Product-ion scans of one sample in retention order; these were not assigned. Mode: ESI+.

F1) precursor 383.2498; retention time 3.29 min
[323.2240, 100.00] [341.2380, 16.48] [383.2494, 19.19]

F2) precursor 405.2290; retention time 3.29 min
[59.0625, 4.58] [195.0382, 9.09] [293.2397, 6.61]
[323.2234, 9.72] [323.2448, 6.94] [341.2411, 5.70]
[345.2152, 16.28] [345.2434, 5.74] [370.2899, 13.37]
[405.2314, 100.00]

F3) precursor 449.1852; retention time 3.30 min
[104.9913, 9.14] [117.0107, 12.05] [147.0207, 16.80]
[197.0539, 8.18] [243.0192, 18.02] [367.2818, 100.00]
[389.2666, 35.47] [407.2615, 8.83] [417.1650, 9.92]
[449.1826, 76.76]

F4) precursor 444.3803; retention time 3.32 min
[59.0627, 79.74] [100.1129, 3.61] [309.2222, 2.84]
[310.2117, 14.43] [323.2236, 14.10] [324.2295, 51.76]
[342.2416, 7.93] [384.2558, 21.15] [409.3549, 2.41]
[444.3759, 100.00]

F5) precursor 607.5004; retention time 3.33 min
[323.2237, 98.00] [341.2348, 24.60] [413.2683, 5.23]
[435.2483, 3.07] [547.2526, 7.31] [549.3550, 6.46]
[572.4777, 3.52] [607.4966, 100.00]

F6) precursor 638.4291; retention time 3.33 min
[59.0632, 24.43] [195.0353, 1.36] [232.9801, 1.02]
[444.2549, 3.73] [517.2563, 2.24] [518.2552, 10.46]
[578.2597, 1.17] [578.2867, 2.71] [636.3761, 1.85]
[638.4236, 100.00]

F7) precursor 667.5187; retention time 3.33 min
[88.0752, 3.00] [309.2109, 16.76] [323.2249, 48.97]
[327.2235, 3.52] [341.2315, 9.96] [383.2487, 5.52]
[473.3538, 4.30] [607.4951, 43.16] [632.4824, 4.53]
[667.5137, 100.00]

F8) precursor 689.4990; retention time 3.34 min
[345.2169, 12.36] [405.2283, 15.32] [629.4763, 100.00]
[630.4999, 6.20] [647.4749, 3.55] [647.5037, 4.18]
[689.5075, 20.90]

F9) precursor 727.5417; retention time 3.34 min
[309.2104, 17.59] [323.2267, 22.36] [327.2184, 3.44]
[341.2353, 3.77] [383.2523, 12.21] [443.2658, 21.12]
[607.4962, 28.74] [667.5143, 100.00]

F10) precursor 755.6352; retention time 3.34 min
[217.0155, 59.13] [329.2361, 13.60] [411.0417, 100.00]
[411.2411, 31.10] [475.1755, 10.89] [561.4457, 20.72]
[695.3098, 64.89] [695.5255, 19.76] [711.5075, 16.65]
[755.6290, 24.02]

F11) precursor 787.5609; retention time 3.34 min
[184.0676, 17.21] [309.2078, 27.88] [401.1866, 16.33]
[401.2145, 16.33] [443.2604, 100.00] [443.3325, 28.61]
[607.4948, 20.09] [667.5005, 16.38] [667.5295, 26.76]
[727.5314, 65.97]

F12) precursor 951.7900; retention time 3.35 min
[607.4881, 13.20] [607.5172, 10.17] [667.5121, 100.00]
[757.5450, 5.03] [891.7571, 10.61] [891.7892, 6.55]
[951.8026, 22.80]

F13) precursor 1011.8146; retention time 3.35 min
[309.1997, 8.97] [667.5029, 86.04] [667.5303, 44.12]
[727.4716, 13.75] [727.5342, 14.59] [727.5748, 6.25]
[951.6915, 24.78] [951.7349, 14.29] [951.7845, 10.96]
[1011.8019, 100.00]

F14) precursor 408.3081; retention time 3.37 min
[81.0198, 16.76] [164.1037, 11.21] [206.1539, 11.23]
[220.1660, 8.58] [221.1755, 83.79] [249.1670, 6.84]
[250.1781, 100.00] [266.1707, 32.28] [362.3007, 15.80]
[408.3085, 57.86]

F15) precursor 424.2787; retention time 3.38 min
[237.1520, 39.01] [239.1471, 29.39] [323.2254, 100.00]
[341.2328, 17.26] [364.1915, 8.83] [383.2426, 9.05]
[383.2678, 10.35] [407.2913, 11.99] [407.3452, 12.00]
[424.2850, 47.22]

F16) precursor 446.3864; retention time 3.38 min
[59.0627, 100.00] [60.0670, 21.68] [175.1474, 11.11]
[245.2291, 17.53] [281.2477, 62.68] [327.2105, 35.43]
[405.3212, 33.79] [411.3797, 17.02] [411.3981, 58.36]
[429.3455, 11.59]

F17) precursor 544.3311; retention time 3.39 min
[195.0391, 10.60] [217.0186, 100.00] [236.1367, 13.72]
[266.1476, 16.40] [326.1710, 46.79] [350.2988, 19.23]
[440.2249, 19.68] [484.1980, 8.85] [503.3635, 15.02]
[526.3486, 21.52]

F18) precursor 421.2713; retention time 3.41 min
[112.9984, 13.38] [169.0265, 100.00] [214.9545, 15.82]
[257.0052, 29.86] [259.0596, 11.57] [300.9758, 15.59]
[300.9935, 12.48] [338.9729, 54.59] [403.3504, 10.83]
[421.2719, 31.37]

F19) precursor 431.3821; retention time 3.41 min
[116.9687, 19.30] [161.0361, 7.66] [195.0364, 70.31]
[225.0117, 3.62] [237.0824, 100.00] [361.1115, 3.06]
[367.9639, 3.09] [414.3109, 7.37]

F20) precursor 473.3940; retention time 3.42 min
[88.0752, 75.34] [116.9658, 12.01] [195.0369, 100.00]
[237.0864, 39.62] [279.0828, 24.26] [279.0964, 8.56]
[279.1039, 23.65] [353.2313, 9.63] [413.2548, 48.61]
[467.6557, 11.08]

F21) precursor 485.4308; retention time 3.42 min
[59.0708, 4.21] [100.1141, 59.52] [285.1985, 2.31]
[324.2305, 4.93] [326.2909, 7.42] [444.2597, 8.66]
[485.4316, 100.00]

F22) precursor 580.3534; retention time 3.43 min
[100.1129, 6.16] [116.9687, 11.81] [134.9847, 3.92]
[184.0681, 4.00] [195.0375, 100.00] [545.4244, 8.27]
[545.4854, 9.85] [562.4709, 6.60] [580.3582, 20.52]

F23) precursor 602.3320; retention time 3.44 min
[217.0179, 100.00] [266.1770, 38.77] [408.3113, 98.31]
[416.2494, 27.70] [482.2172, 29.81] [540.1701, 63.13]
[542.1728, 55.34] [542.3125, 47.44] [585.4396, 24.64]
[602.3245, 44.45]

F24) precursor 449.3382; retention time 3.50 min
[59.0625, 100.00] [116.9649, 18.74] [195.0378, 24.81]
[196.0346, 8.99] [359.1989, 9.73] [368.3373, 12.32]
[389.2620, 7.60] [393.0663, 20.36] [431.0473, 13.33]
[431.3801, 10.67]

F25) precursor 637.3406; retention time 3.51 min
[165.0312, 2.47] [241.0669, 1.63] [297.1270, 1.72]
[353.1876, 10.21] [525.1835, 1.46] [525.2175, 4.25]
[581.2787, 19.58] [618.9960, 1.69] [628.9584, 3.10]
[637.3395, 100.00]

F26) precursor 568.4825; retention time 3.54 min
[265.2160, 9.61] [279.2310, 25.00] [497.4355, 18.49]
[510.2900, 29.52] [515.4451, 41.31] [533.4338, 25.15]
[533.4619, 51.90] [533.4910, 9.74] [551.4583, 72.90]
[568.4753, 100.00]

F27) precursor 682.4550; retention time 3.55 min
[59.0623, 10.98] [195.0344, 11.57] [371.0399, 5.88]
[496.2592, 5.83] [583.3972, 9.22] [609.3964, 10.77]
[637.3422, 13.77] [665.4559, 27.86] [665.5013, 11.25]
[682.4489, 100.00]

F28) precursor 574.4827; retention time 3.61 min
[277.2167, 28.00] [279.2323, 32.08] [373.3078, 3.90]
[473.3616, 5.01] [487.3795, 5.09] [521.4323, 6.15]
[539.4467, 14.04] [556.4426, 6.81] [557.4551, 100.00]
[574.4802, 85.01]

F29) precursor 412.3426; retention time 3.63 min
[100.1136, 34.01] [217.0177, 31.86] [218.0220, 34.06]
[227.2006, 64.40] [232.9812, 98.05] [293.0053, 90.33]
[300.2534, 100.00] [352.0450, 17.11] [377.3332, 15.19]
[395.3302, 14.25]

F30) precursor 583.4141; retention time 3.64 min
[116.9692, 8.72] [195.0359, 100.00] [329.0033, 4.80]
[371.0535, 90.09] [389.0650, 40.50] [565.0811, 14.03]
[565.4111, 8.79] [583.4131, 39.21]

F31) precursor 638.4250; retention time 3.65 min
[161.1308, 53.56] [301.1456, 15.78] [319.1518, 9.72]
[347.1522, 16.08] [397.2590, 8.78] [582.2410, 8.83]
[602.4338, 13.59] [603.3897, 96.78] [603.5043, 8.29]
[638.4238, 100.00]

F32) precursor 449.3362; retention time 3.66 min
[59.0629, 75.59] [153.1257, 5.02] [195.0374, 6.96]
[196.0404, 4.26] [255.0060, 3.38] [279.2363, 8.05]
[386.3481, 6.98] [431.3099, 2.81] [431.4016, 2.81]
[449.3398, 100.00]

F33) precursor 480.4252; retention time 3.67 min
[89.0615, 6.03] [133.0871, 6.68] [207.0329, 6.32]
[223.0621, 10.24] [239.1524, 7.41] [281.0531, 13.05]
[297.0853, 6.20] [313.3143, 6.01] [463.3974, 100.00]
[480.4219, 75.44]

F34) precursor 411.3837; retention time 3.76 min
[149.0249, 6.96] [150.0265, 5.46] [217.0181, 100.00]
[232.9853, 4.46] [292.9997, 3.27] [351.2524, 3.58]
[355.2232, 12.63] [394.2267, 4.53] [411.3889, 4.75]

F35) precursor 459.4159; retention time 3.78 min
[59.0622, 100.00] [195.0364, 44.21] [232.9827, 15.33]
[234.1561, 12.30] [262.0962, 13.01] [338.9565, 11.10]
[377.2751, 15.61] [398.9876, 7.02] [401.3938, 8.05]
[442.2597, 12.67]

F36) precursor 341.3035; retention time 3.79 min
[59.0624, 11.01] [91.0576, 12.15] [98.9787, 15.84]
[152.0729, 23.56] [158.9926, 14.05] [165.0717, 24.55]
[215.0348, 14.01] [228.0930, 38.48] [296.9637, 10.97]
[341.3042, 100.00]

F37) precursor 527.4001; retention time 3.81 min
[89.0584, 7.93] [133.0868, 10.96] [177.1084, 7.58]
[195.0354, 7.58] [327.2045, 13.24] [328.1994, 8.84]
[467.1168, 8.80] [518.8925, 46.97] [520.3316, 5.57]
[527.4031, 100.00]

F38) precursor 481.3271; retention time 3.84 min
[167.0726, 27.64] [168.0721, 16.50] [169.0257, 18.62]
[195.0352, 25.15] [256.9990, 9.56] [327.2892, 48.39]
[421.2674, 12.04] [428.3552, 32.93] [446.3655, 100.00]
[463.3121, 11.13]

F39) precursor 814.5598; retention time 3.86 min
[184.0730, 15.17] [770.4052, 0.68] [796.4915, 0.50]
[796.5440, 16.10] [814.5535, 100.00]

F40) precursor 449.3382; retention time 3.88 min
[59.0632, 100.00] [195.0314, 18.64] [254.9989, 20.35]
[431.3771, 5.04] [449.3446, 68.16]

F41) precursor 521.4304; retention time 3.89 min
[59.0631, 37.06] [59.0700, 7.32] [88.0731, 5.36]
[133.0859, 10.98] [144.1037, 4.57] [184.0749, 17.22]
[195.0354, 65.58] [391.2722, 3.77] [504.3049, 17.10]
[521.4252, 100.00]

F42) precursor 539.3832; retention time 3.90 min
[59.0630, 29.14] [147.0812, 4.16] [195.0364, 2.66]
[224.0650, 8.56] [371.0563, 4.40] [418.9991, 7.02]
[430.3846, 7.11] [457.3390, 2.44] [479.1597, 10.01]
[539.3847, 100.00]

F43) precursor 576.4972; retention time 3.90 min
[279.2336, 39.87] [389.3441, 4.32] [447.3579, 3.73]
[523.4531, 5.85] [541.4496, 7.92] [541.4730, 8.12]
[559.4721, 100.00] [576.4921, 78.12]

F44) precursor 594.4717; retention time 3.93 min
[100.1129, 15.47] [279.2316, 32.76] [405.3736, 6.35]
[457.0241, 3.01] [523.4526, 5.26] [541.4528, 6.12]
[559.4718, 45.26] [577.4834, 12.57] [577.5129, 3.34]
[594.4749, 100.00]

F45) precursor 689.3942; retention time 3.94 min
[116.9689, 10.59] [195.0356, 100.00] [299.1337, 4.48]
[591.4669, 3.15] [629.0851, 3.25] [689.3890, 21.67]

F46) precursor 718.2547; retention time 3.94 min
[377.0435, 5.92] [589.0960, 7.06] [589.1187, 4.61]
[645.1592, 29.17] [645.2113, 3.69] [701.2225, 100.00]
[718.2477, 17.08]

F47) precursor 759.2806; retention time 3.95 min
[59.0637, 7.35] [184.0739, 21.91] [185.0744, 7.68]
[195.0358, 9.08] [371.0510, 59.50] [565.0667, 6.33]
[565.0948, 13.97] [697.1477, 5.79] [699.3891, 11.40]
[759.2772, 100.00]

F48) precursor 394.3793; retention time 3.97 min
[59.0626, 100.00] [148.8876, 4.64] [149.0221, 5.80]
[150.0296, 7.76] [195.1197, 25.39] [232.9800, 19.26]
[293.0121, 25.17] [377.2639, 11.68] [377.3318, 19.59]
[394.3780, 25.88]

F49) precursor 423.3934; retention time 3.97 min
[88.0750, 71.92] [139.1110, 14.62] [149.0251, 49.20]
[195.0384, 38.97] [214.9833, 100.00] [258.9339, 39.91]
[333.2811, 45.28] [405.3351, 74.93] [405.3666, 37.46]
[406.3105, 37.49]

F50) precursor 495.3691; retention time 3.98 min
[59.0664, 25.20] [88.0766, 20.52] [195.0381, 7.64]
[374.9958, 31.75] [413.2700, 100.00] [435.0315, 45.61]
[435.0550, 45.61]

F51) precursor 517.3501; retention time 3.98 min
[457.2652, 2.57] [457.2833, 10.26] [473.0241, 7.83]
[517.3475, 100.00]

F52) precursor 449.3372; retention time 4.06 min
[59.0628, 100.00] [116.9704, 7.94] [195.0332, 11.57]
[238.9489, 6.11] [246.8439, 4.73] [255.0181, 4.21]
[328.9237, 5.47] [417.3275, 4.04] [417.3498, 5.19]
[449.3437, 93.41]

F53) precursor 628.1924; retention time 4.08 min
[223.0636, 23.34] [266.9986, 17.59] [281.0494, 19.81]
[297.0826, 7.79] [341.0162, 18.35] [355.0688, 86.47]
[371.1017, 100.00] [429.0884, 17.96] [445.1185, 32.42]
[628.1952, 48.07]

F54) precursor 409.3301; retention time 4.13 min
[149.0228, 69.58] [150.0267, 42.85] [167.0350, 10.90]
[168.0369, 5.54] [279.1580, 5.03] [280.1618, 8.36]
[391.3531, 3.61] [392.2869, 39.16] [392.3242, 6.54]
[409.3286, 100.00]

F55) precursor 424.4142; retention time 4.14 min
[59.0640, 7.54] [89.0612, 10.85] [100.1132, 100.00]
[133.0875, 21.96] [149.0229, 16.94] [182.9797, 13.28]
[239.1523, 42.94] [407.2232, 13.04] [407.3361, 47.83]
[424.4143, 39.70]

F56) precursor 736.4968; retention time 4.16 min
[59.0625, 37.06] [184.0696, 100.00] [254.2515, 8.71]
[399.2127, 10.91] [616.3694, 13.56] [617.2089, 54.26]
[676.2066, 14.20] [677.3631, 42.65] [700.3560, 28.90]
[734.0642, 59.19]

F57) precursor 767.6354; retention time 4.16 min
[117.0927, 4.75] [175.1347, 11.85] [233.1725, 7.05]
[291.2138, 4.29] [483.3525, 100.00] [750.5701, 4.44]
[750.6076, 27.86] [767.6333, 69.04]

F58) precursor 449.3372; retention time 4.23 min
[59.0625, 100.00] [195.0321, 4.21] [389.2715, 4.03]
[449.3382, 93.80]

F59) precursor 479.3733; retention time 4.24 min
[153.0545, 11.55] [165.0919, 5.45] [279.1948, 5.08]
[293.2122, 5.64] [307.2266, 5.85] [321.2404, 5.18]
[391.3199, 5.38] [419.3509, 34.13] [461.3620, 16.27]
[479.3694, 100.00]

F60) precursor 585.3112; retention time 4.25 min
[116.9668, 11.30] [195.0350, 100.00] [524.9846, 4.47]

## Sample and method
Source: Homo sapiens
Material: fasted plasma
Method: positive mode QTOF
Clinical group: bipolar disorder (type I)
Dataset: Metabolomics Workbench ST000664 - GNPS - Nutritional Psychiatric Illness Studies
